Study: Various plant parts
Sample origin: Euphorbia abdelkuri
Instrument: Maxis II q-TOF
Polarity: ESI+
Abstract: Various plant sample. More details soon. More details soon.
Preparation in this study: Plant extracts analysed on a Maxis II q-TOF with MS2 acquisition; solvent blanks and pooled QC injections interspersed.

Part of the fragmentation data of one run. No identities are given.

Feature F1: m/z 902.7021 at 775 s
     peak_mz    Abundance
-------------------------
    279.2367           31
    409.3652         1000
    410.3691          235
    413.2688           63
    686.6064           54
    704.6161          442
    705.6135          146
    706.6233           45
    722.6270          712
    723.6326          321
    724.6284           65
    740.6389          161
    741.6409           89
    849.6586           39
    866.6819           36
    884.6794          349
    885.6844          179
    902.6910           68

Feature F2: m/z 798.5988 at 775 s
     peak_mz    Abundance
-------------------------
    113.1326          267
    149.0243          929
    150.0273           83
    167.0344          377
    168.0374           33
    261.1485          123
    279.1593          305
    280.1622           52
    391.2842         1000
    392.2869          243

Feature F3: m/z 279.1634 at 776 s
     peak_mz    Abundance
-------------------------
     91.0532           39
    105.0697           55
    117.0723           63
    149.0230         1000
    150.0263           74
    167.0342          129
    191.0837           42
    233.1311          138
    234.1365           45

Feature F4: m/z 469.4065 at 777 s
     peak_mz    Abundance
-------------------------
    113.1323           70
    136.1116           42
    150.0923           31
    164.1048           34
    171.0656           30
    182.1194           62
    191.1812           73
    200.1301           36
    210.1126         1000
    211.1165          129
    228.1233          953
    229.1261          138
    322.2363          203
    323.2416           56
    340.2473          235
    341.2478           36
    409.3847           40
    413.2636           50
    452.3713          229
    453.3750           71

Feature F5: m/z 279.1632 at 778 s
     peak_mz    Abundance
-------------------------
     91.0523           51
    105.0695           61
    117.0689           57
    149.0238         1000
    150.0261           52
    155.0846           40
    167.0367           60
    191.0870           68
    205.0972           41
    233.1335          308
    234.1330           38

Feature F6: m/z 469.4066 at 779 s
     peak_mz    Abundance
-------------------------
    113.1318           79
    136.1122           53
    182.1179           64
    191.1786           53
    210.1128         1000
    211.1163          150
    228.1233          909
    229.1249          137
    322.2375          234
    323.2379           32
    340.2473          240
    341.2508           44
    409.3805           47
    452.3716          181
    453.3751           59

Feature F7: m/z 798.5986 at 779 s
     peak_mz    Abundance
-------------------------
     71.0851           44
    113.1323          238
    149.0237          679
    150.0263           36
    167.0339          352
    261.1489          109
    279.1597          203
    280.1605           39
    391.2827         1000
    392.2854          171
    429.2415           42

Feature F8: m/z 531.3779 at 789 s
     peak_mz    Abundance
-------------------------
     88.0749          914
     89.0783          106
    108.0587           91
    131.1347           93
    147.1169          154
    173.0989          110
    175.0744           87
    201.0878          118
    225.1336          123
    239.1103          124
    245.1178          113
    249.1708          115
    277.1577           86
    295.1675         1000
    295.1950          114
    296.1486          109
    313.1809          258
    337.1803          404
    355.1895          280
    415.1993          141
    473.3131          137
    493.3705          259

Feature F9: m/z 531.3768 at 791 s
     peak_mz    Abundance
-------------------------
     83.0504           79
     88.0751          344
    109.1032          139
    159.1223          150
    210.1314          100
    235.1460          164
    237.1271          170
    277.1642          240
    295.1718         1000
    296.1719          234
    298.0416           77
    313.1779          303
    314.1740          107
    337.1750          116
    338.1777           99
    355.1866          145
    356.1963           95
    395.2176           97
    473.3109          147
    474.3083           97
    491.3776           91
    492.8521           86

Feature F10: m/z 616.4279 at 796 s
     peak_mz    Abundance
-------------------------
    211.1129           31
    225.1266           31
    267.1751          103
    277.1572           52
    285.1827           46
    295.1692          255
    296.1741           58
    313.1801         1000
    314.1832          266
    315.1898           34
    355.1892           30

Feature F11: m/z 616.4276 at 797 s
     peak_mz    Abundance
-------------------------
    123.0810           32
    225.1275           35
    253.1255           34
    267.1746          121
    277.1591           54
    285.1845           44
    295.1694          242
    296.1737           52
    313.1805         1000
    314.1837          233

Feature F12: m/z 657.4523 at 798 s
     peak_mz    Abundance
-------------------------
    115.0531          162
    157.0602          129
    159.0877          153
    163.1111          122
    171.0836          130
    209.0936          143
    211.1194          133
    226.1313          126
    249.1637          167
    265.1575          262
    267.1747          369
    275.1361          159
    277.1584          119
    283.1672          141
    285.1816          172
    293.1518          467
    295.1687          540
    296.1735          155
    297.1249          138
    311.1615          752
    313.1770         1000
    578.4496          188

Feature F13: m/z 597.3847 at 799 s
     peak_mz    Abundance
-------------------------
    107.0839           35
    171.0777           36
    193.0994           37
    207.1167           81
    207.1758           95
    209.0961           41
    209.1320           32
    211.1101           92
    225.1282           78
    249.1641           72
    251.1420           94
    252.1448           34
    253.1223           58
    253.1570           43
    267.1734           88
    277.1589          105
    285.1833           62
    295.1679          312
    296.1701           68
    313.1795         1000
    314.1827          249
    355.1866           49

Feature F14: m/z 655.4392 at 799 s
     peak_mz    Abundance
-------------------------
    115.0528          231
    121.0633          256
    161.0950          236
    169.0971          221
    183.0819          311
    189.0884          269
    209.0973          208
    227.1015          206
    235.1076          184
    249.1581          195
    251.0953          296
    253.1237          387
    283.1632          256
    292.1555          220
    293.1580          263
    295.1714          764
    311.1597          643
    313.1834         1000
    465.3261          239
    577.4498          897
    578.4476          231
    655.4304          235

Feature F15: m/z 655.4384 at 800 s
     peak_mz    Abundance
-------------------------
     93.0727          145
    171.1205          203
    175.0746          234
    209.0980          163
    247.1451          166
    251.1011          169
    253.1203          184
    265.1581          243
    266.1569          204
    267.1738          458
    275.1392          146
    293.1552          296
    295.1650          659
    295.1949          170
    296.1733          177
    311.1603         1000
    312.1639          153
    313.1775          764
    314.1817          219
    466.3274          182
    577.4585          799
    578.4672          373

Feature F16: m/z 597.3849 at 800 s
     peak_mz    Abundance
-------------------------
    123.0803           41
    143.0848           40
    185.0925           34
    207.1174           63
    207.1747           67
    211.1094           56
    249.1630           46
    251.1454          104
    252.1453           38
    253.1205           54
    253.1581           42
    267.1747           98
    277.1598           75
    295.1693          298
    296.1706           44
    313.1792         1000
    313.2246           33
    314.1828          194
    355.1876           58

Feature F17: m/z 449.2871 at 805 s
     peak_mz    Abundance
-------------------------
     88.0754          130
    107.0813          103
    114.0962          120
    116.9636          122
    228.1744          111
    238.1911           92
    257.1554          122
    257.3021          110
    259.2060          108
    285.1867           97
    313.8466          106
    395.3617          656
    409.8876          122
    413.3737         1000
    413.4167          101
    413.4450          103
    414.3881          210
    431.3850          302
    432.3772          130
    433.3596          266
    447.3244          123
    449.2845          767

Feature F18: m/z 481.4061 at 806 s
     peak_mz    Abundance
-------------------------
    113.1329           62
    176.1082           42
    194.1174           69
    222.1126         1000
    223.1159          146
    240.1231          541
    241.1273           86
    334.2379          201
    335.2368           49
    352.2463          183
    353.2500           40
    464.3703          175
    465.3727           53

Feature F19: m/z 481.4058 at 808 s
     peak_mz    Abundance
-------------------------
    113.1317           59
    194.1169           87
    222.1129         1000
    223.1168          139
    240.1231          601
    241.1250          101
    334.2363          176
    335.2426           45
    352.2466          153
    353.2504           32
    464.3727          178
    465.3774           58

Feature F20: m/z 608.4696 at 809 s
     peak_mz    Abundance
-------------------------
    117.0691           92
    131.0471          100
    147.0830          121
    149.0678          116
    224.1272          104
    225.1297          136
    229.1989          234
    251.1843           98
    253.1325          123
    253.1582           97
    259.1544          106
    267.1784          169
    283.1662           96
    293.1437          120
    295.1653          313
    311.1611          138
    313.1776         1000
    314.1841          344
    322.1667           94
    353.1719          526
    354.1814          154
    606.4231          282

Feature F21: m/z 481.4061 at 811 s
     peak_mz    Abundance
-------------------------
    113.1332           42
    176.1087           48
    194.1189           63
    222.1128         1000
    223.1144          172
    240.1230          505
    241.1267           82
    334.2372          133
    335.2416           34
    352.2482          164
    353.2534           30
    464.3701          180
    465.3732           46

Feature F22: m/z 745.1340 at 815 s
     peak_mz    Abundance
-------------------------
    109.0992          122
    121.0996           94
    147.1135           99
    149.1320          124
    161.1325          105
    189.1637          237
    191.1800          729
    192.1830          147
    203.1813          307
    207.1744          443
    217.1953          627
    218.1991          105
    231.2117          214
    297.2545          105
    407.3661          719
    408.3697          287
    425.3761          853
    426.3806          311
    467.3858         1000
    468.3906          312
    485.3982          108
    502.4213          117

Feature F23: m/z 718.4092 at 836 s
     peak_mz    Abundance
-------------------------
    272.2581           47
    282.2800           42
    333.1436           48
    393.1668          165
    394.1692           35
    536.5022          369
    537.5034          155
    538.5084           39
    554.5131         1000
    555.5160          483
    556.5189          109
    557.3217          188
    558.3282           62
    617.3418          411
    618.3466          175
    619.3469           46

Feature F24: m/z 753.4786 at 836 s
     peak_mz    Abundance
-------------------------
     83.0486          193
     99.0810          358
    101.0929          165
    108.0877          212
    117.0905          795
    123.1206          170
    166.1253          165
    175.1324          800
    176.1335          215
    184.0724          165
    192.1618          165
    215.1658          284
    216.1831          250
    233.1696         1000
    234.1811          205
    268.8651          435
    270.0972          356
    270.7083          400
    305.1482          227
    407.3668          388
    508.3758          195
    675.4914          415

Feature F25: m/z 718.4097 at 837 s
     peak_mz    Abundance
-------------------------
    272.2603           38
    293.1501           30
    311.1659           37
    333.1474           82
    393.1656          281
    394.1677           85
    536.5027          394
    537.5064          157
    554.5114         1000
    555.5139          490
    556.5242           90
    557.3211          273
    558.3285           97
    617.3416          673
    618.3456          257
    619.3459           53
    718.3997          885

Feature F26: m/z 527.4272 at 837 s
     peak_mz    Abundance
-------------------------
     95.0851           93
    107.0842           74
    109.1010          915
    110.1042           93
    121.0600          111
    133.0962           68
    135.1213           78
    147.1133           71
    149.1362           87
    163.1487           96
    175.1478           64
    177.1651          102
    189.1680           81
    191.1808           98
    201.1656          111
    203.1812          252
    243.2095           63
    325.2903          101
    407.3667         1000
    408.3708          344
    467.3850          133
    468.3946           82

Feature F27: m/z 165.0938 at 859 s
     peak_mz    Abundance
-------------------------
     74.9085            5
     79.0560            5
    105.0728            5
    107.0516            9
    109.1000           23
    109.1255            6
    119.0833            8
    122.0764           18
    124.0901           41
    129.0984            6
    137.0949          116
    163.0191            6
    165.0920         1000

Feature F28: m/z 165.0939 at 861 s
     peak_mz    Abundance
-------------------------
    109.1030           18
    119.0858           19
    122.0737           23
    124.0870            6
    137.0971          117
    138.0977           12
    165.0914         1000

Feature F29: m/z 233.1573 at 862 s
     peak_mz    Abundance
-------------------------
    165.0917         1000
    166.0957          101
    205.1227          112

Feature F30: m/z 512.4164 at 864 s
     peak_mz    Abundance
-------------------------
     86.0704           31
     88.0750         1000
     89.0781          141
    177.1323           31
    251.1663           51
    322.1991           34
    510.4006          137

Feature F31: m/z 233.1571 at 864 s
     peak_mz    Abundance
-------------------------
     79.8713           50
    118.0003           36
    121.1107           39
    137.0972           59
    141.0685           65
    149.0962           42
    165.0908         1000
    192.9229           54
    205.1234          292
    210.7908           72
    216.0003           40
    217.0299           50

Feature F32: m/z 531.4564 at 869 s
     peak_mz    Abundance
-------------------------
     81.0751           98
     88.0748         1000
    109.1004          277
    123.1148          100
    157.1373           86
    209.1517          110
    239.1457          128
    239.1794           81
    251.2023          121
    267.1740           78
    277.1529          150
    289.2120           82
    295.1743          641
    296.1711           88
    313.1773          126
    337.1720           95
    355.1826          112
    356.1934           85
    453.3731          258
    454.3722          317
    455.3488          132
    455.3748          128

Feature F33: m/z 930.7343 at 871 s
     peak_mz    Abundance
-------------------------
    261.2206           56
    278.2479           50
    279.2337           42
    437.3972         1000
    438.3992          287
    439.4069           32
    714.6351           82
    715.6357           33
    732.6459          491
    733.6494          196
    734.6505           49
    750.6566          710
    751.6601          300
    752.6640           66
    768.6677          202
    769.6703           88
    770.6835           47
    876.6892           44
    894.6901           41
    895.7062           33
    912.7098          203
    913.7097          132

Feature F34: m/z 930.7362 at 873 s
     peak_mz    Abundance
-------------------------
    261.2201           55
    278.2467           35
    437.3975         1000
    438.4000          298
    439.4054           35
    714.6357           71
    715.6435           46
    732.6477          531
    733.6501          212
    734.6523           57
    750.6578          739
    751.6630          345
    752.6625           86
    768.6702          254
    769.6720          102
    770.6760           41
    876.6843           42
    894.6967           48
    912.7116          278
    913.7143          159
    914.7140           35
    930.7247           50

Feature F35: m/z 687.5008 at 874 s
     peak_mz    Abundance
-------------------------
     88.0738           88
    205.0879          130
    223.0980           40
    233.0818          106
    251.0895          365
    265.1508           39
    269.1026          252
    293.1502           51
    295.1656           46
    307.1585          104
    308.1483           54
    311.1612          113
    325.1635         1000
    326.1654          226
    327.1753           39
    381.2257           60
    385.1808           46
    437.2888           89
    497.3077          157
    498.3082           57
    609.4328           46
    610.4332           48

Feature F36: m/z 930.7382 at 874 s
     peak_mz    Abundance
-------------------------
    261.2206           56
    278.2471           33
    279.2331           35
    437.3963         1000
    438.4006          310
    439.3998           36
    714.6353           83
    732.6471          477
    733.6508          223
    734.6524           40
    750.6583          669
    751.6602          337
    752.6660           86
    768.6670          223
    769.6684           97
    876.6885           37
    894.6973           44
    912.7117          239
    913.7131          144

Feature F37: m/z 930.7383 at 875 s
     peak_mz    Abundance
-------------------------
    261.2233           44
    278.2482           31
    279.2310           34
    437.3979         1000
    438.4004          286
    439.4008           42
    714.6367           84
    715.6341           31
    732.6466          483
    733.6508          221
    734.6493           52
    750.6573          701
    751.6613          334
    752.6628           66
    768.6683          225
    769.6750          104
    876.6854           45
    894.7025           43
    912.7084          242
    913.7152          117
    914.7250           36
    930.7268           33

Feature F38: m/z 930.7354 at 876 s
     peak_mz    Abundance
-------------------------
    261.2220           50
    278.2480           41
    279.2346           35
    437.3972         1000
    438.3999          312
    439.4068           32
    714.6342           77
    732.6496          526
    733.6515          229
    734.6495           43
    750.6584          747
    751.6604          360
    752.6638           97
    768.6661          250
    769.6707          120
    876.6862           50
    894.7014           53
    912.7103          206
    913.7189          120
    914.7152           34
    930.7217           50

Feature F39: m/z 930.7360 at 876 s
     peak_mz    Abundance
-------------------------
    261.2205           42
    279.2321           34
    437.3972         1000
    438.3990          301
    439.4039           41
    714.6345           71
    732.6478          466
    733.6523          232
    734.6561           50
    750.6581          777
    751.6627          387
    752.6661           93
    768.6688          254
    769.6730          144
    770.6749           31
    876.6867           42
    894.6995           47
    912.7092          263
    913.7136          163
    914.7192           41

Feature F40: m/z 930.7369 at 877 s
     peak_mz    Abundance
-------------------------
    261.2216           61
    278.2489           38
    437.3968         1000
    438.4002          322
    439.4033           36
    714.6398           79
    715.6388           47
    732.6487          489
    733.6521          234
    734.6510           58
    750.6567          789
    751.6614          386
    752.6602           86
    768.6672          242
    769.6692          146
    770.6769           31
    876.6907           57
    894.7010           51
    895.7065           35
    912.7116          298
    913.7154          187
    914.7163           50

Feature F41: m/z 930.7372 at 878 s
     peak_mz    Abundance
-------------------------
    261.2217           48
    278.2480           37
    437.3977         1000
    438.4008          298
    439.4038           32
    714.6347           67
    715.6350           39
    732.6470          505
    733.6500          214
    734.6565           59
    750.6572          762
    751.6595          360
    752.6607           86
    768.6678          261
    769.6711          125
    770.6783           37
    876.6905           46
    894.7026           55
    895.7059           33
    912.7109          263
    913.7162          152
    914.7211           42

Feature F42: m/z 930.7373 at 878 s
     peak_mz    Abundance
-------------------------
    261.2234           42
    278.2474           47
    279.2304           33
    437.3978         1000
    438.4011          294
    714.6353           73
    715.6404           40
    732.6473          507
    733.6511          239
    734.6568           47
    750.6582          819
    751.6611          384
    752.6664           87
    768.6666          271
    769.6697          135
    770.6774           31
    876.6877           49
    877.6918           40
    894.6992           53
    912.7109          283
    913.7130          152
    914.7289           41

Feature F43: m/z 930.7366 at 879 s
     peak_mz    Abundance
-------------------------
    261.2205           49
    278.2469           33
    437.3978         1000
    438.4004          279
    439.4073           33
    714.6361           64
    715.6421           34
    732.6481          499
    733.6496          199
    734.6536           60
    750.6573          738
    751.6594          354
    752.6671           69
    768.6666          237
    769.6707          129
    876.6920           52
    877.7032           31
    894.6967           34
    912.7104          243
    913.7115          140

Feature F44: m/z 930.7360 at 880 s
     peak_mz    Abundance
-------------------------
    261.2232           38
    278.2480           32
    279.2307           35
    437.3972         1000
    438.3992          274
    439.4013           42
    714.6381           60
    715.6473           37
    732.6475          391
    733.6484          187
    734.6540           44
    750.6584          669
    751.6600          364
    752.6633           76
    768.6710          261
    769.6723          115
    876.6953           38
    894.7014           60
    912.7125          252
    913.7119          126

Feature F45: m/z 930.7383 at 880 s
     peak_mz    Abundance
-------------------------
    261.2198           31
    437.3978         1000
    438.4001          300
    714.6429           67
    732.6484          445
    733.6506          227
    734.6555           50
    750.6580          771
    751.6592          334
    752.6680           88
    768.6696          316
    769.6763          114
    770.6702           42
    876.6915           65
    894.7019           50
    912.7106          290
    913.7141          156
    914.7175           45
    930.7255           54

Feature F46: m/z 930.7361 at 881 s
     peak_mz    Abundance
-------------------------
    261.2230           62
    437.3963         1000
    438.4003          275
    714.6329           68
    732.6499          414
    733.6505          206
    734.6541           34
    750.6587          745
    751.6594          366
    752.6585           52
    768.6655          276
    769.6729          123
    770.6773           45
    876.6848           40
    894.7044           39
    895.7037           36
    912.7065          264
    913.7189          155

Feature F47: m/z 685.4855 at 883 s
     peak_mz    Abundance
-------------------------
     88.0750          239
    205.0879           60
    234.1485           76
    251.0908          473
    269.1029          219
    308.1478         1000
    309.1553          135
    311.1140          123
    311.1607          106
    313.1871           50
    314.1837           58
    325.1636          548
    326.1682          128
    364.2097          235
    365.2177           99
    367.1740           76
    382.2275           78
    437.2920           69
    494.3484          248
    495.3532           80
    497.3105          156
    550.4117           55

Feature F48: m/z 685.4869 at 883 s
     peak_mz    Abundance
-------------------------
     88.0746          183
    187.0752           63
    251.0911          528
    269.1040          524
    290.1444           67
    293.1580           81
    295.1691           75
    308.1497         1000
    309.1493          221
    311.1101           82
    311.1663           84
    313.1809           87
    325.1637          884
    326.1689          206
    364.2112          349
    365.2118          129
    367.1737           71
    381.2243           54
    382.2220          113
    494.3493          228
    495.3460           86
    497.3094          150

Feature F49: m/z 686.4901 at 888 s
     peak_mz    Abundance
-------------------------
     88.0755          102
    205.0870           57
    251.0917          802
    251.1397           52
    252.0956          123
    269.1019          886
    270.1063          108
    295.1737           88
    307.1517           53
    308.1491           96
    309.1557           69
    311.1127          237
    325.1642         1000
    326.1664          200
    327.1751           43
    364.2097           44
    381.2246          110
    382.2182           51
    437.2877          155
    497.3084          168
    498.3190           54
    609.4334          107

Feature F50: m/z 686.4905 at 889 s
     peak_mz    Abundance
-------------------------
     88.0738           47
    251.0924          418
    252.0942           56
    267.1720           48
    269.1024         1000
    270.1038          108
    295.1659           98
    308.1489          146
    311.1102          108
    311.1666           38
    313.1812           39
    325.1643          883
    326.1684          162
    381.2253          106
    382.2289           40
    437.2901          167
    438.2922           71
    495.3495           38
    497.3069           97
    498.3083           38
    609.4329          137
    610.4380           58

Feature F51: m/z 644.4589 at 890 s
     peak_mz    Abundance
-------------------------
    211.1098           33
    225.1274           48
    253.1237           42
    267.1748          102
    277.1617           46
    295.1685          281
    296.1722           42
    313.1796         1000
    314.1835          201
    315.1886           30

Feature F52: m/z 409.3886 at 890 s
     peak_mz    Abundance
-------------------------
     95.0847          184
    107.0850           93
    109.1009          243
    121.1008           74
    123.1166          149
    135.1171          173
    147.1191           98
    149.1311          292
    161.1354           89
    163.1461          131
    177.1641          102
    191.1795          606
    203.1808          318
    205.1960          296
    206.1966           71
    217.1947          218
    218.2005           78
    219.2129          134
    231.2111          101
    245.2281           75
    271.2422           76
    409.3829         1000

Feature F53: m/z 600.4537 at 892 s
     peak_mz    Abundance
-------------------------
    161.0600           75
    179.0701           51
    207.0650          157
    225.0766         1000
    226.0789          139
    243.0868           54
    281.1382          345
    282.1400           58
    299.1487          305
    300.1514           49
    411.2716          321
    412.2755           92

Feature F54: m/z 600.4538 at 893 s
     peak_mz    Abundance
-------------------------
    161.0614           53
    179.0720           40
    207.0649          157
    225.0766         1000
    226.0794          131
    227.0884           55
    243.0850           57
    281.1385          334
    282.1429           78
    299.1478          342
    300.1514           61
    313.1781           40
    411.2720          360
    412.2784           87
    523.3954           35

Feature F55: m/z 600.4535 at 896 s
     peak_mz    Abundance
-------------------------
    161.0603           37
    179.0695           76
    197.0804           31
    207.0651          114
    225.0763         1000
    226.0795          116
    227.0879           37
    243.0846           51
    263.1298           37
    281.1388          214
    299.1485          384
    300.1509           61
    411.2731          197
    412.2734           68
    523.3955           36

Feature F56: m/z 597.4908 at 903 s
     peak_mz    Abundance
-------------------------
    190.1224           43
    192.1380           94
    225.0759          105
    262.1112          127
    264.1225         1000
    265.1245          172
    280.1173           48
    281.1373           51
    282.1328          331
    283.1378           52
    336.1780           47
    338.1960          390
    339.1964           68
    394.2611           33

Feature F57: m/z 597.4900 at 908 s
     peak_mz    Abundance
-------------------------
    163.1123           36
    190.1242           55
    192.1385          114
    220.0965           31
    262.1063          222
    263.1140           51
    264.1234         1000
    265.1274          157
    280.1181          107
    282.1333          422
    283.1349           66
    336.1788           84
    338.1986          274
    339.1975           49
    394.2576           32
    448.3065           36
    449.3129           32

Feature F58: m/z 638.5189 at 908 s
     peak_mz    Abundance
-------------------------
     79.0572          198
     88.0742          342
    115.0532          127
    116.0639          140
    131.0540          145
    159.0855          174
    225.1401          171
    235.1128          192
    239.1043          133
    257.2245          128
    267.1749          218
    277.1529          237
    293.1536          271
    294.1528          140
    295.1670          325
    311.1641          639
    313.1815         1000
    314.1817          192
    398.3800          133
    465.3617          129
    601.4890          182
    602.4827          152

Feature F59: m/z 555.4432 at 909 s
     peak_mz    Abundance
-------------------------
     73.0458          274
     81.0822          206
    114.0752          165
    151.0774          201
    157.1043          171
    175.0760          246
    223.0623          236
    224.0686          283
    239.0927          188
    298.0849          250
    300.0583          156
    355.0724          355
    356.0670          210
    357.0791          328
    359.0213          193
    371.1029          563
    372.1020          510
    373.0963         1000
    374.0947          169
    375.1014          203
    446.1186          210
    497.3807          400

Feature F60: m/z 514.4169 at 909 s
     peak_mz    Abundance
-------------------------
    109.0650           46
    181.0498          545
    182.0524           63
    199.0608          278
    200.0626           40
    255.1235         1000
    256.1272          174
    367.2465          132
    497.3823           73
